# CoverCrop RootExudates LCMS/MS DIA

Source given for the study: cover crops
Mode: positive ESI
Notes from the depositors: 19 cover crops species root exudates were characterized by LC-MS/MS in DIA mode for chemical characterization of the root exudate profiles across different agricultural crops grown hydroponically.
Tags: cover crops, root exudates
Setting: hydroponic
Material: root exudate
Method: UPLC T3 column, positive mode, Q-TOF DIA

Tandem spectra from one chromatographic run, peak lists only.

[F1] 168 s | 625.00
strong (>30%): 261.1314 114.0915 112.1122
medium (5-30%): 393.2472 357.2860 352.1845 281.1479 275.1105 273.0946 262.1354 227.1757 144.0804 138.0555 100.1121

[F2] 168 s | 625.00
strong (>30%): 261.1316 114.0917 112.1126
medium (5-30%): 393.2475 357.2869 352.1849 281.1482 275.1107 273.0951 262.1357 240.1605 227.1760 138.0552 100.1124

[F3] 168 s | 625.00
strong (>30%): 261.1313 112.1123
medium (5-30%): 393.2468 357.2860 352.1850 281.1472 275.1100 273.0945 262.1353 258.1711 227.1758 144.0800 114.0915 100.1122

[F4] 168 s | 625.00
strong (>30%): 261.1314 112.1123
medium (5-30%): 393.2474 357.2865 281.1477 275.1104 273.0947 262.1355 240.1603 227.1754 144.0798 114.0917 100.1125 99.0079

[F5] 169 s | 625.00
strong (>30%): 261.1315
medium (5-30%): 393.2469 357.2864 281.1475 275.1105 273.0946 262.1351 258.1709 240.1608 227.1755 144.0800 114.0916 112.1124 100.1123

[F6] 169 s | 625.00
strong (>30%): 261.1313
medium (5-30%): 393.2472 357.2862 281.1479 275.1102 273.0944 262.1348 258.1707 240.1595 227.1758 144.0802 114.0916 112.1121 100.1125

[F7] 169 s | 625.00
strong (>30%): 261.1315
medium (5-30%): 393.2470 281.1475 275.1108 273.0941 262.1356 258.1711 144.0803 114.0916 112.1122 100.1123
weak (<5%): 240.1601 108.0448 91.0545

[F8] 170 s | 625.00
strong (>30%): 261.1316
medium (5-30%): 393.2475 281.1478 273.0948 262.1353 144.0802 114.0917 112.1125 100.1127
weak (<5%): 261.2951 258.1711 240.1599 108.0451 91.0545

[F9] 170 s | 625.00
strong (>30%): 261.1316
medium (5-30%): 393.2469 281.1475 273.0943 262.1349 144.0801 114.0915 112.1122 100.1127
weak (<5%): 277.0979 261.2951 258.1708 231.1208 91.0540

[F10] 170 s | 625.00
strong (>30%): 261.1316
medium (5-30%): 393.2472 281.1475 262.1351 144.0806 114.0917 112.1124
weak (<5%): 277.0973 273.0946 263.1366 261.2950 226.1449 100.1126 91.0546

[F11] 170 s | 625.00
strong (>30%): 261.1317
medium (5-30%): 393.2476 281.1474 273.0946 262.1351 144.0803 114.0917 112.1123
weak (<5%): 277.0975 261.2950 231.1209 226.1437 100.1122 91.0546

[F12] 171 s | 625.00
strong (>30%): 261.1316
medium (5-30%): 393.2474 281.1474 273.0950 262.1349 144.0804 114.0918 112.1124
weak (<5%): 261.2951 231.1204 226.1449 215.0524 143.0739 100.1121

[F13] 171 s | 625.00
strong (>30%): 261.1315
medium (5-30%): 393.2469 281.1477 273.0947 262.1353 231.1209 226.1444 215.0534 144.0805 143.0742 114.0916 112.1123 100.1123
weak (<5%): 115.0542

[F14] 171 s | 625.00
strong (>30%): 393.2470 261.1315 114.0916 112.1124
medium (5-30%): 281.1476 273.0949 262.1352 231.1209 226.1451 215.0529 144.0804 143.0741 115.0537 100.1124

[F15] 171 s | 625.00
strong (>30%): 393.2473 281.1476 273.0952 261.1315 231.1209 144.0805 114.0915 112.1124
medium (5-30%): 226.1446 215.0526 204.9815 143.0754 100.1123 91.0547

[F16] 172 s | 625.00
strong (>30%): 393.2476 281.1482 273.0952 261.1317 231.1210 226.1450 144.0800 114.0917 112.1124
medium (5-30%): 394.2508 204.9812 128.0693 100.1122 91.0547

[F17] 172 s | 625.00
strong (>30%): 393.2471 281.1472 231.1204 226.1443 114.0915 112.1122
medium (5-30%): 436.2538 394.2490 273.0945 261.1309 241.1546 204.9805 144.0792 91.0545

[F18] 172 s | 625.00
strong (>30%): 393.2477 281.1476 231.1207 226.1448 114.0916 112.1124
medium (5-30%): 436.2534 394.2504 280.1639 273.0950 241.1550 204.9810 128.0697 91.0543

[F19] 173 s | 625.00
strong (>30%): 393.2473 281.1477 231.1208 226.1445 114.0917 112.1123
medium (5-30%): 436.2531 394.2497 273.0951 241.1557 204.9815 128.0686 100.1123 96.0808

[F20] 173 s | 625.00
strong (>30%): 393.2478 281.1478 231.1208 226.1446 114.0919 112.1125
medium (5-30%): 436.2545 394.2506 282.1515 273.0947 241.1552 204.9811 100.1124 96.0812

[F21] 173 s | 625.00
strong (>30%): 393.2479 281.1476 231.1209 226.1446 114.0917 112.1125
medium (5-30%): 394.2502 297.1139 282.1508 273.0954 241.1556 204.9818 128.0700 96.0815

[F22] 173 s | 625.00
strong (>30%): 393.2476 281.1476 231.1207 226.1445 204.9810 114.0916 112.1124
medium (5-30%): 394.2499 282.1506 273.0948 241.1548 128.0696 100.1124 96.0811

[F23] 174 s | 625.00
strong (>30%): 393.2475 281.1476 204.9811 114.0916 112.1124
medium (5-30%): 394.2500 357.2860 282.1512 273.0952 231.1205 226.1441 193.9662 158.0956 100.1125

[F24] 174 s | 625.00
strong (>30%): 393.2477 281.1476 204.9812 114.0916 112.1123
medium (5-30%): 394.2502 371.0086 357.2864 273.0947 231.1207 226.1444 193.9667 158.0963 100.1125

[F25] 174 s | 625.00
strong (>30%): 393.2474 281.1477 204.9812 114.0917 112.1124
medium (5-30%): 394.2499 371.0081 357.2867 273.0948 231.1205 193.9666 160.9912 158.0965 100.1122

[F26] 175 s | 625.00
strong (>30%): 393.2472 281.1476 204.9810 114.0916 112.1124
medium (5-30%): 394.2497 371.0076 357.2859 273.0942 231.1206 193.9666 158.0964 100.1126 96.0448

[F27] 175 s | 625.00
strong (>30%): 393.2475 114.0916 112.1123
medium (5-30%): 394.2498 357.2864 281.1479 273.0946 231.1209 227.1759 204.9811 190.1237 158.0963 100.1122 96.0446

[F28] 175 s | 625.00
strong (>30%): 393.2474 231.1204 114.0916 112.1122
medium (5-30%): 394.2492 294.1798 281.1473 273.0946 227.1759 204.9810 190.1232 158.0964 100.1123 96.0450

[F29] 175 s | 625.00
strong (>30%): 393.2473 231.1210 114.0917 112.1122
medium (5-30%): 394.2497 294.1786 281.1477 273.0951 227.1756 190.1233 158.0960 143.0738 115.0542 96.0447

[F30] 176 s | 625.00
strong (>30%): 393.2477 231.1209 114.0917 112.1124
medium (5-30%): 394.2502 293.1228 281.1479 273.0952 227.1762 190.1239 158.0964 152.0710 143.0739 96.0445

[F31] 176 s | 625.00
strong (>30%): 393.2474 231.1207 158.0966 114.0916 112.1124
medium (5-30%): 394.2499 366.2012 293.1234 281.1479 273.0947 227.1756 152.0707 143.0740 96.0449

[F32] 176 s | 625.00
strong (>30%): 393.2476 231.1211 158.0965 114.0917 112.1126
medium (5-30%): 470.3707 394.2505 366.2007 294.1797 281.1476 273.0953 152.0705 143.0739 96.0447

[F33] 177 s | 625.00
strong (>30%): 393.2476 114.0918 112.1124
medium (5-30%): 470.3706 394.2498 366.2004 309.1164 294.1796 281.1472 273.0954 267.1713 231.1212 158.0964 152.0703

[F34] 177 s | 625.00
strong (>30%): 393.2478 114.0917 112.1123
medium (5-30%): 470.3712 394.2507 366.2007 309.1164 294.1797 281.1480 273.0950 231.1208 227.1767 158.0966 152.0704

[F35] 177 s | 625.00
strong (>30%): 393.2478 281.1484 114.0917 112.1126
medium (5-30%): 470.3706 394.2508 366.2005 309.1166 294.1794 273.0957 227.1760 158.0964 152.0704 138.0559

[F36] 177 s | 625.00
strong (>30%): 393.2476 281.1477 114.0917 112.1123
medium (5-30%): 470.3705 394.2502 366.2014 319.1383 309.1167 294.1789 158.0961 152.0707 138.0558 100.0760

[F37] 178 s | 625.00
strong (>30%): 393.2474 281.1479 114.0917 112.1124
medium (5-30%): 470.3710 394.2495 366.2009 319.1365 309.1161 294.1793 273.0957 152.0706 138.0560 100.0764

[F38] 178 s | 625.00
strong (>30%): 393.2475 281.1477 114.0916 112.1123
medium (5-30%): 470.3706 394.2502 366.2006 319.1373 309.1169 294.1795 152.0706 138.0557 128.0694 100.0759

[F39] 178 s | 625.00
strong (>30%): 393.2477 366.2008 309.1160 281.1479 114.0918 112.1124
medium (5-30%): 470.3700 394.2502 319.1373 294.1791 152.0701 138.0551 137.0705 128.0695

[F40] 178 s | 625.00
strong (>30%): 393.2473 366.2008 309.1157 281.1476 114.0917 112.1124
medium (5-30%): 470.3705 394.2493 319.1365 305.1277 138.0556 137.0700 128.0692 96.0806

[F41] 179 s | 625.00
strong (>30%): 393.2472 366.2004 281.1475 114.0917 112.1125
medium (5-30%): 470.3704 394.2494 319.1374 309.1160 305.1265 297.1130 138.0556 137.0708 128.0694

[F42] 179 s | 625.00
strong (>30%): 393.2474 366.2002 281.1476 114.0916 112.1125
medium (5-30%): 470.3708 394.2491 319.1367 309.1162 297.1130 282.1513 214.1445 138.0555 137.0707

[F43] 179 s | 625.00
strong (>30%): 393.2476 366.2007 281.1476 114.0917 112.1124
medium (5-30%): 470.3695 394.2504 319.1369 297.1137 282.1508 214.1444 138.0557 137.0703 109.0758

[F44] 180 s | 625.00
strong (>30%): 393.2474 366.2006 281.1478 114.0917 112.1122
medium (5-30%): 470.3707 394.2499 319.1372 305.1548 282.1523 138.0557 137.0707 128.0698 109.0756

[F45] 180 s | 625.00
strong (>30%): 393.2475 366.2005 281.1481 114.0918 112.1124
medium (5-30%): 470.3709 394.2491 319.1372 305.1553 304.1384 138.0554 137.0710 128.0691 109.0755

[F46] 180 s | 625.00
strong (>30%): 393.2469 366.2003 281.1476 114.0918 112.1123
medium (5-30%): 470.3698 394.2501 319.1368 305.1569 304.1384 138.0555 137.0706 128.0692 109.0758

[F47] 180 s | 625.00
strong (>30%): 393.2475 114.0919 112.1125
medium (5-30%): 470.3709 394.2502 366.2004 319.1375 305.1567 304.1382 281.1481 138.0562 137.0710 109.0762 100.1126

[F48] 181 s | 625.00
strong (>30%): 393.2474 114.0917 112.1125
medium (5-30%): 470.3704 394.2502 366.2006 319.1373 305.1569 304.1377 281.1483 138.0558 137.0708 109.0757 100.1125

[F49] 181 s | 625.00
strong (>30%): 393.2477 114.0919 112.1126
medium (5-30%): 470.3707 394.2498 319.1374 305.1573 241.1552 227.1757 219.1499 138.0562 137.0707 109.0764 100.1127

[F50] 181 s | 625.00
strong (>30%): 393.2475 305.1573 114.0916 112.1124
medium (5-30%): 470.3704 394.2497 319.1369 227.1751 219.1498 138.0558 137.0709 128.0689 109.0755 100.1126

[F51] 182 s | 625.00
strong (>30%): 393.2474 305.1576 114.0917 112.1124
medium (5-30%): 470.3708 394.2500 319.1370 249.1588 227.1761 219.1499 138.0558 137.0704 109.0757 100.1121

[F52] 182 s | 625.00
strong (>30%): 393.2476 305.1577 114.0918 112.1124
medium (5-30%): 470.3702 394.2494 319.1369 249.1580 227.1759 219.1494 138.0557 137.0703 109.0757 100.1126

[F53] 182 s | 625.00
strong (>30%): 393.2474 305.1574 114.0916 112.1122
medium (5-30%): 470.3704 394.2499 319.1371 249.1582 227.1753 219.1501 138.0555 137.0704 109.0754 100.1122

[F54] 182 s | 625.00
strong (>30%): 393.2474 305.1576 114.0916 112.1123
medium (5-30%): 470.3700 394.2503 319.1367 306.1633 227.1759 138.0560 137.0709 130.0509 109.0756 100.1123

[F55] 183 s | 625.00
strong (>30%): 393.2473 319.1367 305.1576 114.0916 112.1123
medium (5-30%): 470.3704 394.2498 306.1624 219.1493 138.0558 137.0706 130.0505 109.0762 100.1125

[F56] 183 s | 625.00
strong (>30%): 393.2475 319.1372 305.1577 114.0915 112.1123
medium (5-30%): 470.3701 394.2495 306.1618 227.1756 219.1494 137.0705 130.0509 109.0759 100.1121

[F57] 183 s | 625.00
strong (>30%): 393.2474 319.1369 305.1578 112.1123
medium (5-30%): 470.3698 394.2505 306.1617 227.1761 219.1496 137.0709 130.0506 114.0917 109.0762 100.1126

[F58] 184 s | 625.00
strong (>30%): 393.2469 305.1574
medium (5-30%): 470.3702 394.2497 358.2698 319.1365 306.1617 219.1500 137.0702 130.0507 114.0917 112.1122 109.0759 100.1124

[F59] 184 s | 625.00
strong (>30%): 393.2471 305.1574
medium (5-30%): 470.3695 394.2496 358.2698 319.1365 306.1615 249.1577 137.0704 130.0506 114.0916 112.1124 109.0755 100.1125

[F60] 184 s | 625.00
strong (>30%): 393.2474 305.1575
medium (5-30%): 470.3706 394.2499 358.2710 319.1372 306.1620 249.1581 137.0705 130.0511 114.0917 112.1123 105.0338 100.1125
